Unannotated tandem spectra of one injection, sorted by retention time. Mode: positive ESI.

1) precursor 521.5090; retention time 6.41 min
strong (>30%): 498.4957 507.4917
medium (5-30%): 499.0020 427.9593 349.0025 489.2852 140.1413 479.0638 460.4815 378.4653 321.9221 410.9158 152.0673 134.0326

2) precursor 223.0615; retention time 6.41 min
strong (>30%): 223.0623 207.0317 141.9557 209.0160 207.0023
medium (5-30%): 134.8323 212.8968 163.0715 165.0665 180.9468 161.0392 194.0959 134.9573 149.0321

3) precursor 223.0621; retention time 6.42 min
strong (>30%): 223.0621 207.0292
medium (5-30%): 190.9978 212.0149 178.1207 155.0451 209.0136 98.9726 163.0453 125.9830 159.9680 111.0785 175.9736 208.0348

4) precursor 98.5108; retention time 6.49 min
strong (>30%): 87.0012 97.0083 82.9944 96.0066 88.0199 90.9464
medium (5-30%): 77.9982

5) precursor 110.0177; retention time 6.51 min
strong (>30%): 87.0039 99.0108 98.0116
medium (5-30%): 96.0087 76.9951 85.0105 88.0217

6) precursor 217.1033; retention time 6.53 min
strong (>30%): 217.1031
medium (5-30%): 194.9817 98.9740 140.9968 133.9245 151.9414 113.9612 154.9884 176.0206 184.9987 191.9654 158.0109
weak (<5%): 140.0007 151.9639

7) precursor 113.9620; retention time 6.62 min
strong (>30%): 113.9613
medium (5-30%): 90.9474 102.9458 96.0693

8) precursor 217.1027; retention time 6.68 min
strong (>30%): 217.1027
medium (5-30%): 156.9770 185.9948 156.9462 176.9674 113.0539 158.0087 195.0188 115.9460 134.9575 118.0578 134.9261 132.9212 130.9999

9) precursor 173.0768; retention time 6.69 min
strong (>30%): 173.0778 131.9274
medium (5-30%): 149.9353 140.0814 130.9659 131.9997 117.0693 142.9515 149.0008 165.0035 130.9426 130.0576 151.8073 167.9527

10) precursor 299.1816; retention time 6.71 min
strong (>30%): 299.1854
medium (5-30%): 138.0689 179.0110 195.0679 125.0278 182.0689 261.0946 89.0549 184.0649 297.0970 241.0579 263.9646 104.0738 215.0593

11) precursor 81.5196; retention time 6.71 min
strong (>30%): 79.0159
medium (5-30%): 79.5219 76.5160

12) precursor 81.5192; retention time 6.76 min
strong (>30%): 79.0174 76.5151

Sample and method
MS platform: maXis
Sample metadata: run type: blank
Dataset: CalTech murine model autism study
